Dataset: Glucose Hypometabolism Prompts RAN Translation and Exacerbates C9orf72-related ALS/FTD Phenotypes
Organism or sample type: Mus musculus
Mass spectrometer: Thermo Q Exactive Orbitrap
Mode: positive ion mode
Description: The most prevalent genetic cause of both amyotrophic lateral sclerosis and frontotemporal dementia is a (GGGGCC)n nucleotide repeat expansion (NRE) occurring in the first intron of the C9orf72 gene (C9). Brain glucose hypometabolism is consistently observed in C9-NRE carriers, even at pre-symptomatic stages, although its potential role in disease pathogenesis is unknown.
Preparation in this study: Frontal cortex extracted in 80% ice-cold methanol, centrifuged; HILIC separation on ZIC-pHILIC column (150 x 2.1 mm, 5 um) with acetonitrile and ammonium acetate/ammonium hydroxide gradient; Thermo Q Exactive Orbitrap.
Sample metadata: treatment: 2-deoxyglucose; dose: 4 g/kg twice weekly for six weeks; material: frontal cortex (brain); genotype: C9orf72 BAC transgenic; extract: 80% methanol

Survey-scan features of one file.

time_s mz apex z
400 128.953 1.5e5 -
400 117.102 7.3e4 -
400 327.061 4.9e4 -
400 134.081 4.0e4 -
400 185.064 3.4e4 -
400 164.070 3.3e4 -
400 212.090 3.2e4 -
400 392.286 2.8e4 -
400 204.167 2.8e4 -
402 102.091 1.3e5 -
402 204.148 8.6e4 -
402 310.175 3.1e4 -
402 179.994 2.8e4 -
403 204.141 2.0e5 -
403 204.098 9.9e4 -
403 613.279 6.9e4 -
403 204.079 4.9e4 -
403 157.133 4.9e4 -
403 230.230 3.8e4 -
404 204.102 2.5e5 -
404 222.004 1.8e5 -
404 204.201 1.0e5 -
404 204.162 6.8e4 -
404 146.081 4.9e4 -
405 154.086 7.6e4 -
405 226.047 6.0e4 -
405 173.092 5.0e4 -
407 85.028 3.3e5 -
407 407.237 1.3e5 -
407 293.077 1.0e5 -
407 389.344 9.8e4 -
408 226.104 4.0e5 -
408 145.049 3.7e5 -
408 132.106 1.3e5 -
408 166.051 8.8e4 -
408 100.111 8.5e4 -
408 271.095 7.3e4 -
409 176.065 1.8e5 -
409 243.059 9.4e4 -
409 150.091 8.1e4 -
409 268.139 6.7e4 -
409 208.990 6.4e4 -
409 106.086 5.8e4 -
409 364.150 2.5e4 -
409 342.169 2.3e4 -
410 204.089 1.6e5 -
410 174.148 6.5e4 -
410 185.115 5.8e4 -
410 255.118 5.3e4 -
410 112.039 2.6e4 -
412 228.232 4.7e4 -
412 327.007 4.5e4 -
413 88.112 7.3e4 -
413 204.080 7.1e4 -
413 205.104 6.3e4 -
413 240.065 2.3e4 -
414 119.083 1.3e5 -
414 108.080 1.3e5 -
414 186.112 1.1e5 -
414 186.185 5.5e4 -
414 224.127 4.7e4 -
414 495.165 4.1e4 -
414 427.107 2.4e4 -
415 74.096 3.7e5 -
415 102.091 2.5e5 -
415 313.051 2.2e5 -
415 160.096 1.1e5 -
415 118.071 4.3e4 -
415 104.107 4.1e4 -
417 321.200 1.3e5 -
417 581.131 1.2e5 1
417 118.077 9.3e4 -
417 112.112 8.2e4 -
417 354.077 7.6e4 -
417 208.153 7.3e4 -
417 193.154 6.1e4 -
417 370.171 5.5e4 -
417 196.096 4.5e4 -
418 309.040 3.2e5 -
418 137.038 1.9e5 -
418 191.048 1.6e5 -
418 502.156 1.5e5 -
418 217.117 1.2e5 -
418 382.145 9.1e4 -
418 134.026 6.8e4 -
418 300.119 6.7e4 -
418 449.057 6.0e4 -
418 157.097 5.3e4 -
418 699.412 4.9e4 -
418 392.103 4.7e4 -
418 536.182 4.5e4 -
418 152.056 4.5e4 -
418 191.164 2.7e4 -
419 137.039 3.4e5 -
419 235.164 2.4e5 -
419 177.136 1.2e5 -
419 292.065 1.1e5 -
419 137.054 1.1e5 -
419 663.121 4.6e4 -
419 395.042 4.3e4 -
420 269.101 2.5e5 -
420 140.068 2.3e5 -
420 218.138 1.7e5 -
420 635.134 8.3e4 -
420 288.190 8.1e4 -
420 182.047 5.9e4 -
420 250.050 5.9e4 -
420 408.147 5.2e4 -
420 133.049 5.1e4 -
420 422.100 4.8e4 -
420 156.076 4.5e4 -
421 408.081 1.7e5 -
421 204.994 1.1e5 -
421 567.135 8.6e4 -
421 342.176 8.0e4 -
421 439.192 6.8e4 -
421 110.034 6.8e4 -
421 386.165 6.5e4 -
421 175.107 6.5e4 -
421 310.044 6.1e4 -
421 367.055 5.2e4 -
421 201.159 5.1e4 -
421 314.144 4.7e4 -
421 138.029 4.3e4 -
421 140.070 4.2e4 -
423 118.091 2.5e5 -
423 372.150 2.1e5 -
423 255.144 1.3e5 -
423 258.073 1.3e5 -
423 154.072 9.1e4 -
423 480.174 7.6e4 -
423 690.180 5.6e4 -
423 313.094 5.1e4 -
423 274.142 4.8e4 -
424 510.179 1.9e5 1
424 400.181 1.7e5 -
424 373.060 1.6e5 -
424 214.090 1.3e5 -
424 160.061 9.1e4 -
424 443.150 7.7e4 -
424 427.075 6.1e4 -
424 194.084 5.8e4 -
424 118.095 5.6e4 -
424 265.176 5.4e4 -
424 849.208 4.3e4 -
425 137.050 3.4e5 -
425 307.121 7.6e4 -
425 461.208 7.0e4 -
425 311.126 5.8e4 -
425 221.115 4.5e4 -
426 202.107 2.1e5 -
426 278.170 1.3e5 -
426 184.096 1.2e5 -
426 324.090 5.6e4 -
426 156.138 5.5e4 -
426 251.184 4.4e4 -
426 641.140 4.1e4 -
426 207.112 4.1e4 -
426 238.070 3.9e4 -
426 209.128 3.8e4 -
426 87.044 3.8e4 -
426 209.091 2.6e4 -
427 175.071 3.9e5 -
427 374.163 1.4e5 -
427 137.059 5.0e4 -
427 131.089 3.8e4 -
427 372.064 3.4e4 -
429 138.054 4.0e5 -
429 132.106 8.3e4 -
429 165.113 7.2e4 -
429 236.134 5.8e4 -
429 247.095 4.6e4 -
429 162.148 4.4e4 -
429 73.039 4.0e4 -
429 174.123 3.5e4 -
429 439.107 3.2e4 -
430 155.046 2.7e5 -
430 155.045 1.0e5 -
430 264.166 6.0e4 -
430 288.227 5.1e4 -
430 169.097 5.1e4 -
430 248.162 4.6e4 -
430 174.131 4.1e4 -
430 354.283 2.4e4 -
431 102.066 3.5e5 -
431 191.124 3.2e5 -
431 134.069 1.8e5 -
431 139.080 1.5e5 -
431 132.107 1.1e5 -
431 114.127 8.2e4 -
431 265.136 8.2e4 -
431 268.111 6.6e4 -
431 166.107 6.4e4 -
431 131.081 6.4e4 -
431 134.106 5.6e4 -
431 499.119 4.4e4 -
431 329.024 3.8e4 -
431 445.115 3.8e4 -
431 611.182 3.4e4 -
431 131.118 3.0e4 -
